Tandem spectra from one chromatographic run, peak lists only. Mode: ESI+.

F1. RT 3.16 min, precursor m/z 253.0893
{"peaks": {"59.0627": 335,"88.9373": 29,"114.9531": 26,"116.9682": 701,"134.9783": 56,"152.9898": 28,"195.0358": 999,"253.0879": 93}}

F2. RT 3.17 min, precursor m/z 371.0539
{"peaks": {"59.0634": 236,"116.9677": 377,"134.9812": 40,"159.0131": 29,"184.8495": 51,"195.0349": 821,"266.9927": 30,"268.2629": 59,"268.9536": 82,"285.0094": 31,"292.9989": 70,"310.9869": 40,"311.0100": 29,"313.0074": 64,"328.9987": 129,"329.0193": 75,"353.0432": 88,"371.0518": 999}}

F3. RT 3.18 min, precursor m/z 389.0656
{"peaks": {"116.9678": 287,"134.9790": 40,"195.0359": 999,"371.0538": 205,"389.0641": 59}}

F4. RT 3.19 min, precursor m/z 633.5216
{"peaks": {"59.0645": 330,"284.0476": 33,"353.2076": 74,"367.2825": 19,"376.0928": 19,"379.2813": 38,"439.2974": 62,"510.3075": 44,"527.2186": 45,"571.1677": 71,"571.2318": 71,"573.2017": 47,"597.3763": 24,"616.1874": 24,"616.5256": 98,"633.5164": 999}}

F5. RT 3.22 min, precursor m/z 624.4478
{"peaks": {"141.0181": 25,"165.0901": 370,"369.1312": 24,"429.3842": 25,"430.0182": 22,"431.3873": 999,"564.2166": 42,"607.4184": 114,"607.4464": 26,"624.4479": 628}}

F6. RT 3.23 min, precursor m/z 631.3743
{"peaks": {"59.0633": 104,"195.0364": 135,"223.0625": 30,"253.0905": 121,"309.2177": 35,"356.0817": 32,"357.0637": 37,"358.0653": 84,"371.1024": 46,"372.1040": 41,"373.0971": 40,"374.0930": 75,"437.1338": 33,"437.1866": 39,"532.0182": 42,"532.2889": 68,"573.3056": 16,"631.3738": 999}}

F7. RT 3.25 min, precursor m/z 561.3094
{"peaks": {"217.0181": 999,"367.2849": 107,"561.3101": 237}}

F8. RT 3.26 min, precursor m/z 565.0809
{"peaks": {"116.9683": 24,"195.0358": 304,"268.9499": 40,"310.9844": 37,"311.0133": 37,"329.0084": 135,"371.0566": 999,"565.0891": 117}}

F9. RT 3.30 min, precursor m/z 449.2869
{"peaks": {"59.0632": 231,"104.9927": 126,"105.0072": 26,"116.9718": 27,"315.2299": 163,"315.2411": 30,"367.2838": 999,"389.2516": 148,"389.2709": 329,"431.3596": 69,"432.3494": 52,"449.2935": 173}}

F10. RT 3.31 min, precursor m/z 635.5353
{"peaks": {"59.0628": 205,"250.9941": 30,"292.9877": 33,"293.0046": 87,"329.2414": 297,"355.2195": 144,"441.2900": 40,"517.2569": 241,"575.3016": 260,"618.4169": 16,"635.5310": 999}}

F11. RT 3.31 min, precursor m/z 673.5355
{"peaks": {"315.2371": 23,"329.2424": 999,"367.2833": 142,"389.2528": 31,"613.4135": 23,"613.5001": 34,"631.5013": 37,"638.4713": 28,"673.5290": 402}}

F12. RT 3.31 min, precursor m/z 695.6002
{"peaks": {"59.0617": 28,"217.0165": 129,"350.3083": 45,"351.3092": 999,"355.2196": 24,"411.0428": 137,"429.0499": 30,"580.5372": 132,"635.4487": 84,"695.6002": 315}}

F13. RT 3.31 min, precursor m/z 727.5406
{"peaks": {"309.2127": 139,"323.2257": 151,"327.2137": 30,"341.2331": 27,"383.2495": 91,"443.2680": 200,"607.4926": 116,"607.5152": 37,"667.5172": 999,"668.5198": 46,"727.5447": 64}}

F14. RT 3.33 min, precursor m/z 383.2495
{"peaks": {"309.2147": 46,"323.2253": 999,"324.2334": 50,"341.2360": 220,"341.2591": 23,"383.2532": 174}}

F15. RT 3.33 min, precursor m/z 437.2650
{"peaks": {"59.0636": 390,"256.9692": 104,"304.8967": 45,"377.0552": 101,"402.3329": 104,"420.3276": 53,"437.2605": 999}}

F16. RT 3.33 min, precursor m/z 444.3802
{"peaks": {"59.0629": 826,"100.1126": 36,"310.2153": 90,"323.2291": 78,"324.2275": 249,"341.2392": 33,"342.2383": 31,"342.2472": 23,"384.2548": 53,"444.3807": 999}}

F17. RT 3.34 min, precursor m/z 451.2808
{"peaks": {"59.0625": 164,"131.0739": 24,"268.2712": 30,"341.3044": 39,"342.3097": 327,"393.3138": 41,"416.3465": 999,"434.3554": 201,"451.2795": 278}}

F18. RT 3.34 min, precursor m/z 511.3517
{"peaks": {"59.0622": 123,"86.0996": 30,"184.0665": 59,"195.0371": 91,"217.0192": 171,"317.1521": 78,"368.2796": 167,"390.9689": 173,"502.8169": 49,"511.3539": 999}}

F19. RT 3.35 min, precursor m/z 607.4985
{"peaks": {"59.0647": 59,"195.0331": 36,"205.0642": 49,"217.0191": 264,"217.0339": 76,"262.9767": 28,"323.2273": 999,"341.2373": 174,"413.2404": 52,"413.2654": 634,"528.3092": 59,"547.2488": 200,"607.4966": 563}}

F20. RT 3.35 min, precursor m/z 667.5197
{"peaks": {"195.0314": 17,"217.0193": 14,"309.2104": 196,"323.2266": 430,"324.2360": 28,"327.2119": 44,"341.2346": 131,"383.2448": 63,"383.2732": 24,"401.2546": 46,"415.2779": 21,"473.2759": 13,"473.3671": 27,"563.2509": 17,"581.2731": 12,"607.4931": 390,"625.5129": 12,"667.5141": 999}}

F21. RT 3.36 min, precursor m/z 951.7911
{"peaks": {"309.2073": 60,"323.2258": 102,"607.2978": 33,"607.4892": 171,"666.3271": 26,"667.3348": 44,"667.5200": 999,"891.7509": 67,"951.7883": 225}}

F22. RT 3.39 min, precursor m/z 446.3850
{"peaks": {"59.0624": 712,"60.0661": 71,"309.2084": 999,"327.2170": 428,"411.3380": 528}}

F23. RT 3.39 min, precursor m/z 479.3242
{"peaks": {"59.0627": 692,"141.0696": 24,"177.0698": 26,"195.0387": 222,"323.2262": 322,"356.0670": 150,"415.3901": 182,"443.3842": 377,"461.3830": 544,"479.3278": 999}}

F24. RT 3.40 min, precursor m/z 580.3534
{"peaks": {"116.9674": 100,"195.0367": 999,"520.2297": 24,"545.4009": 25,"562.4915": 42,"580.3562": 238}}

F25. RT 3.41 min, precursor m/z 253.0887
{"peaks": {"59.0630": 408,"88.9373": 36,"114.9532": 26,"116.9683": 754,"134.9789": 61,"195.0368": 999,"253.0897": 99}}

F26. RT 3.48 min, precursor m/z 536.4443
{"peaks": {"59.0625": 65,"140.0735": 29,"281.0525": 147,"326.9688": 35,"415.0435": 42,"439.3561": 27,"441.1232": 34,"442.3714": 111,"460.3764": 327,"478.3890": 999,"503.1018": 61,"519.1394": 47,"536.4422": 854}}

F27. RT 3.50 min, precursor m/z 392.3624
{"peaks": {"57.0722": 21,"59.0624": 367,"71.0874": 51,"113.1344": 60,"114.1390": 30,"121.0351": 23,"149.0228": 999,"150.0281": 587,"167.0316": 179,"168.0426": 157,"261.1558": 46,"262.1455": 69,"279.1517": 36,"280.1659": 36,"392.3590": 98}}

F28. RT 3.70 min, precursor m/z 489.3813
{"peaks": {"59.0638": 125,"181.9533": 186,"195.0364": 164,"237.0796": 196,"267.2673": 45,"323.2271": 105,"324.2291": 50,"338.2064": 70,"341.3061": 229,"397.3344": 350,"415.2725": 169,"442.3618": 87,"448.2136": 460,"454.3643": 147,"471.3776": 337,"471.4045": 75,"472.2660": 60,"489.3860": 999}}

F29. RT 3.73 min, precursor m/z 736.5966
{"peaks": {"245.1595": 46,"267.2696": 56,"268.2722": 62,"323.2263": 62,"341.3063": 255,"342.3084": 340,"343.3124": 197,"359.3158": 309,"360.3203": 462,"361.3228": 290,"376.3421": 141,"377.3458": 235,"378.2903": 999,"378.3492": 150,"415.2753": 58,"557.4442": 875,"557.9450": 41,"736.5984": 130}}

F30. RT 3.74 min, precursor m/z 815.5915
{"peaks": {"323.2272": 270,"341.2375": 62,"397.2636": 103,"415.2737": 70,"457.2846": 999,"475.2943": 23,"663.5244": 97,"681.5365": 113,"755.5714": 366,"815.5912": 919}}

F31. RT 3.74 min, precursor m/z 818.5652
{"peaks": {"323.2267": 201,"341.2357": 44,"397.2625": 70,"415.2753": 21,"460.2585": 767,"478.2695": 31,"663.5261": 23,"681.5315": 26,"755.5701": 43,"756.5701": 21,"818.5668": 999}}

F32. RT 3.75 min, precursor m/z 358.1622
{"peaks": {"88.0751": 46,"153.0667": 61,"165.0708": 63,"256.9672": 79,"340.3598": 408,"341.0925": 999}}

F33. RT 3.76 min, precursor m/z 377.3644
{"peaks": {"57.0726": 52,"71.0874": 50,"81.0711": 28,"85.1025": 35,"95.0862": 46,"96.0896": 23,"97.1021": 25,"109.1016": 26,"123.1166": 21,"250.2619": 30,"267.2679": 63,"268.2716": 276,"286.2825": 78,"341.3050": 34,"342.3086": 999,"360.3189": 444}}

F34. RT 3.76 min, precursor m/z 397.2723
{"peaks": {"71.0903": 23,"149.0236": 108,"150.0259": 92,"323.2230": 170,"397.2718": 999}}

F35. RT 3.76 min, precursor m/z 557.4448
{"peaks": {"131.0032": 34,"223.0494": 46,"245.1589": 89,"323.2266": 245,"341.2392": 30,"341.3066": 40,"377.0814": 22,"378.2900": 999,"378.7944": 24,"397.2619": 23,"415.2743": 145,"557.4429": 687}}

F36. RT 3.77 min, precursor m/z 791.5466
{"peaks": {"184.0723": 17,"323.2267": 105,"341.2373": 40,"397.2539": 19,"397.2700": 36,"415.2671": 53,"433.2373": 66,"489.3084": 5,"663.5133": 98,"663.5363": 32,"681.5333": 140,"718.4996": 14,"755.5670": 210,"773.5179": 5,"791.5455": 999}}

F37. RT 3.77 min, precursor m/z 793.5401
{"peaks": {"323.2224": 234,"324.2316": 65,"341.2342": 52,"397.2567": 106,"398.2650": 71,"415.2759": 84,"416.2717": 50,"435.2301": 63,"435.3900": 32,"663.5222": 141,"665.5181": 59,"681.5248": 205,"683.5309": 71,"755.5646": 230,"755.6147": 33,"757.5609": 42,"757.5865": 111,"793.5462": 999}}

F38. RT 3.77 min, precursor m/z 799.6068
{"peaks": {"175.0455": 58,"307.2525": 35,"399.2927": 106,"423.2942": 56,"440.9774": 33,"441.0982": 45,"441.3041": 999,"441.9734": 24,"459.3168": 36,"647.5379": 69,"647.5601": 29,"665.5571": 251,"721.5880": 24,"739.5894": 837,"799.6095": 458}}

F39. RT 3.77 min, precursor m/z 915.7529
{"peaks": {"378.2874": 468,"557.4427": 999,"557.9469": 34,"736.5939": 169}}

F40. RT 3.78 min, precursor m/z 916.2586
{"peaks": {"378.2877": 490,"378.7895": 303,"557.4420": 676,"557.9420": 999,"558.4473": 33,"736.5916": 71,"737.0983": 275}}

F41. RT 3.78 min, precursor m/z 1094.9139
{"peaks": {"360.3223": 59,"361.3175": 54,"376.3480": 35,"377.3515": 26,"378.2887": 227,"557.4431": 999,"736.6016": 337,"915.7474": 87,"1094.9165": 49}}

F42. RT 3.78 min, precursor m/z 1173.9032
{"peaks": {"323.2244": 27,"457.2824": 295,"663.5148": 44,"681.5181": 23,"681.5452": 25,"755.5675": 235,"815.5894": 999,"1173.8989": 49}}

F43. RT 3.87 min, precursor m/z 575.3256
{"peaks": {"217.0181": 999,"381.2969": 100,"575.3260": 277}}

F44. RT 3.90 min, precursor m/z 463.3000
{"peaks": {"104.9922": 61,"195.0376": 43,"325.9915": 21,"329.2415": 94,"342.0188": 27,"381.2978": 999,"403.2777": 169,"403.3071": 27,"430.0826": 51,"446.1231": 49,"463.2996": 240}}

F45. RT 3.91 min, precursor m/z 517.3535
{"peaks": {"323.2265": 568,"341.2363": 110,"397.2614": 76,"455.2222": 30,"457.2832": 881,"458.2861": 48,"475.2919": 28,"517.3506": 999}}

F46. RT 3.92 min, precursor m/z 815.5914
{"peaks": {"184.0734": 172,"323.2236": 269,"341.2382": 39,"397.2618": 104,"415.2661": 71,"427.0102": 40,"457.2132": 24,"457.2820": 999,"603.0379": 28,"621.0475": 43,"663.5179": 209,"681.5216": 57,"681.5749": 28,"755.5674": 277,"797.5439": 217,"797.5881": 27}}

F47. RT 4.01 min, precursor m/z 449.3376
{"peaks": {"59.0635": 957,"116.9680": 22,"155.0110": 19,"195.0348": 68,"197.0464": 20,"255.0001": 49,"255.0832": 20,"262.8356": 25,"381.3003": 42,"387.3024": 37,"414.3185": 39,"431.3680": 29,"449.3369": 999}}

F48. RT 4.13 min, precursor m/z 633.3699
{"peaks": {"116.9679": 79,"184.0733": 178,"195.0352": 999,"216.1017": 40,"217.0920": 30,"341.3045": 50,"439.3498": 43,"571.2166": 65,"573.2686": 49,"616.1777": 336,"633.3709": 375}}

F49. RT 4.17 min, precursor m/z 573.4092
{"peaks": {"59.0621": 194,"116.9679": 5,"119.0861": 21,"161.1305": 127,"173.0746": 25,"195.0404": 134,"379.3299": 28,"499.2560": 32,"513.1824": 18,"513.3063": 54,"573.4053": 999}}

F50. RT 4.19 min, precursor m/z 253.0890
{"peaks": {"59.0631": 520,"88.9367": 36,"114.9527": 23,"116.9684": 803,"134.9782": 65,"152.9899": 31,"195.0358": 999,"253.0901": 95}}

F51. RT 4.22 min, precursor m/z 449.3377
{"peaks": {"59.0625": 999,"195.0347": 48,"389.2770": 21,"449.3361": 862}}

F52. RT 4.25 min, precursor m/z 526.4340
{"peaks": {"59.0621": 35,"89.0612": 143,"133.0876": 409,"177.0910": 171,"177.1106": 185,"327.2004": 999,"491.4269": 81,"509.1895": 143,"509.3991": 256,"509.4128": 34}}

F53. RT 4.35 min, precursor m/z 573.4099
{"peaks": {"59.0630": 157,"116.9695": 6,"119.0849": 10,"161.1315": 20,"195.0347": 57,"237.0860": 14,"323.2282": 7,"342.3122": 19,"425.2269": 11,"513.3088": 73,"538.4167": 61,"573.4115": 999}}

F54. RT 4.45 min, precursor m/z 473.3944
{"peaks": {"59.0623": 985,"116.9678": 40,"195.0340": 231,"217.0433": 31,"237.0836": 115,"279.0952": 208,"292.9929": 27,"390.9999": 42,"413.3405": 127,"413.3720": 22,"414.2534": 22,"455.3827": 46,"473.3952": 999}}

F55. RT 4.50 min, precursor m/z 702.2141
{"peaks": {"73.0495": 34,"207.0313": 41,"223.0645": 146,"266.9998": 139,"268.9893": 28,"281.0512": 256,"297.0818": 77,"299.0644": 32,"339.0379": 27,"341.0187": 316,"355.0722": 736,"359.0228": 60,"371.1020": 618,"429.0876": 503,"445.1225": 471,"667.1640": 32,"667.1871": 84,"702.2153": 999}}

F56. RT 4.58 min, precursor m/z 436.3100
{"peaks": {"98.9764": 26,"113.0584": 18,"126.0603": 18,"149.0195": 39,"154.0595": 26,"191.1078": 18,"264.1664": 19,"295.1901": 30,"338.2373": 27,"352.2519": 25,"374.2686": 102,"374.2961": 43,"376.2880": 875,"394.2969": 134,"401.3393": 23,"418.3388": 30,"419.3120": 34,"436.3106": 999}}

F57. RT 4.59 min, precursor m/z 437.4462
{"peaks": {"55.0556": 31,"83.0872": 105,"100.1125": 999,"256.9649": 29,"375.2741": 59,"376.2956": 100,"377.2917": 495,"394.3137": 60,"395.3020": 140,"420.3118": 65,"437.4427": 346}}

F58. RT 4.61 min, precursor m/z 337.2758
{"peaks": {"59.0618": 263,"59.0818": 40,"69.0714": 44,"174.9192": 67,"201.0424": 187,"201.0544": 37,"278.0172": 88,"279.0917": 999,"279.1160": 132,"319.1869": 94,"337.2795": 145}}

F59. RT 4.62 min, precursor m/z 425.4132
{"peaks": {"59.0601": 61,"88.0771": 999,"89.0629": 75,"149.0137": 73,"240.1537": 31,"425.4112": 637}}

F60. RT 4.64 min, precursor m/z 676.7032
{"peaks": {"303.3053": 60,"304.3081": 47,"321.3151": 110,"322.3198": 106,"338.3425": 971,"339.3456": 999}}

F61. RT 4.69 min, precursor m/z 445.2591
{"peaks": {"59.0619": 67,"164.9856": 66,"167.0691": 28,"179.0005": 141,"180.9804": 31,"194.9949": 35,"195.0372": 35,"247.0622": 66,"261.0787": 41,"341.0154": 30,"427.2513": 999,"427.3551": 35,"445.2551": 135}}

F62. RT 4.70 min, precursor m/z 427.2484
{"peaks": {"164.9863": 115,"179.0015": 207,"180.9797": 42,"192.9842": 7,"194.9969": 50,"197.0092": 5,"210.9943": 6,"217.0195": 5,"219.0362": 6,"232.9856": 7,"247.0647": 97,"261.0805": 32,"262.9855": 9,"263.0606": 22,"265.0727": 11,"329.1439": 16,"345.1466": 8,"427.2529": 999}}

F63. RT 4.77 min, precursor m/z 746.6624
{"peaks": {"125.1076": 239,"126.1103": 76,"184.0730": 362,"185.0800": 29,"360.3240": 312,"409.3304": 999,"429.3718": 22,"429.3850": 39,"541.4329": 71,"643.2793": 66,"687.3984": 51,"710.4888": 38,"711.4936": 38,"729.5279": 77}}

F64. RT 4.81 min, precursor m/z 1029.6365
{"peaks": {"621.3118": 100,"622.3138": 105,"638.3299": 32,"639.3414": 41,"643.2916": 999,"1029.6292": 354}}

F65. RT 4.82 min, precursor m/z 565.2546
{"peaks": {"205.0366": 18,"215.1415": 30,"223.0514": 161,"241.0586": 16,"271.2051": 36,"279.1145": 104,"297.1262": 18,"335.1756": 57,"397.0601": 59,"413.3235": 33,"431.3398": 37,"453.1245": 214,"509.1844": 778,"565.2468": 999}}

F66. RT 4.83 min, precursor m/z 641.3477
{"peaks": {"455.1284": 23,"456.1300": 27,"510.1916": 20,"511.1923": 80,"512.1917": 144,"567.2532": 42,"568.2552": 132,"623.3163": 38,"624.3197": 999,"641.3470": 155}}

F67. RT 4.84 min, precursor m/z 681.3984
{"peaks": {"59.0624": 180,"60.0647": 28,"223.0519": 22,"271.2058": 26,"279.1141": 46,"335.1762": 51,"453.1255": 58,"509.1862": 253,"565.2490": 196,"566.2506": 21,"621.3093": 999,"622.3166": 84,"679.1798": 35}}

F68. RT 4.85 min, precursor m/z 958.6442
{"peaks": {"335.1773": 24,"338.3465": 35,"453.1145": 25,"509.1856": 93,"565.2490": 115,"621.3104": 999,"958.6432": 418}}

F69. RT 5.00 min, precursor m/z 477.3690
{"peaks": {"59.0622": 605,"147.0622": 16,"195.0359": 17,"221.0838": 17,"279.1133": 26,"281.0696": 19,"282.0501": 29,"296.1013": 15,"315.1594": 20,"361.0894": 49,"369.1181": 25,"370.1189": 14,"417.1637": 75,"417.3366": 29,"444.1410": 12,"449.3554": 12,"460.2835": 22,"477.3726": 999}}

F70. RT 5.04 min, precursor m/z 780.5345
{"peaks": {"167.0963": 124,"184.0710": 386,"264.2687": 599,"264.2903": 78,"520.4946": 219,"586.4915": 232,"597.4713": 176,"597.4902": 59,"682.5544": 712,"682.5736": 967,"700.5728": 318,"700.6064": 127,"720.2571": 290,"720.2810": 97,"720.3040": 451,"721.2523": 193,"721.4792": 999,"722.5359": 129}}

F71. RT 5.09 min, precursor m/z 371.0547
{"peaks": {"59.0623": 311,"116.9683": 762,"134.9789": 65,"152.9900": 50,"159.0156": 51,"184.8585": 106,"195.0370": 999,"232.9810": 70,"259.1907": 52,"268.9474": 114,"268.9659": 79,"310.9971": 66,"328.9992": 190,"329.0120": 214,"353.0475": 121,"354.2152": 45,"354.3706": 152,"371.0547": 954}}

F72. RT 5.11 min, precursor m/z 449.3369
{"peaks": {"59.0635": 816,"164.1072": 19,"177.1170": 27,"195.0342": 61,"203.1357": 43,"204.1312": 47,"254.1031": 24,"254.9970": 24,"359.1985": 19,"390.9751": 40,"414.3414": 31,"414.3629": 41,"416.3706": 21,"428.3758": 21,"428.3984": 109,"431.4037": 452,"431.4264": 31,"449.3378": 999}}

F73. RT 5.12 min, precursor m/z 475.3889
{"peaks": {"59.0620": 213,"59.0896": 11,"116.9662": 18,"195.0342": 27,"251.0576": 87,"257.1980": 15,"295.1967": 33,"307.0984": 44,"307.1122": 50,"363.1574": 18,"363.1737": 43,"363.1871": 32,"414.9564": 29,"419.2352": 151,"475.3955": 999}}

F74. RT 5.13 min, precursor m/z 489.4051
{"peaks": {"59.0617": 248,"116.9678": 61,"178.1230": 32,"195.0387": 276,"237.0827": 683,"295.1341": 184,"328.2482": 58,"328.2665": 29,"331.9622": 29,"338.2766": 30,"431.3470": 130,"447.3852": 34,"454.3467": 69,"456.3463": 60,"456.3618": 65,"472.3475": 18,"489.4018": 999}}

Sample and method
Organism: Homo sapiens
Sample: method: positive mode QTOF; clinical group: bipolar disorder (type I); material: fasted plasma
Data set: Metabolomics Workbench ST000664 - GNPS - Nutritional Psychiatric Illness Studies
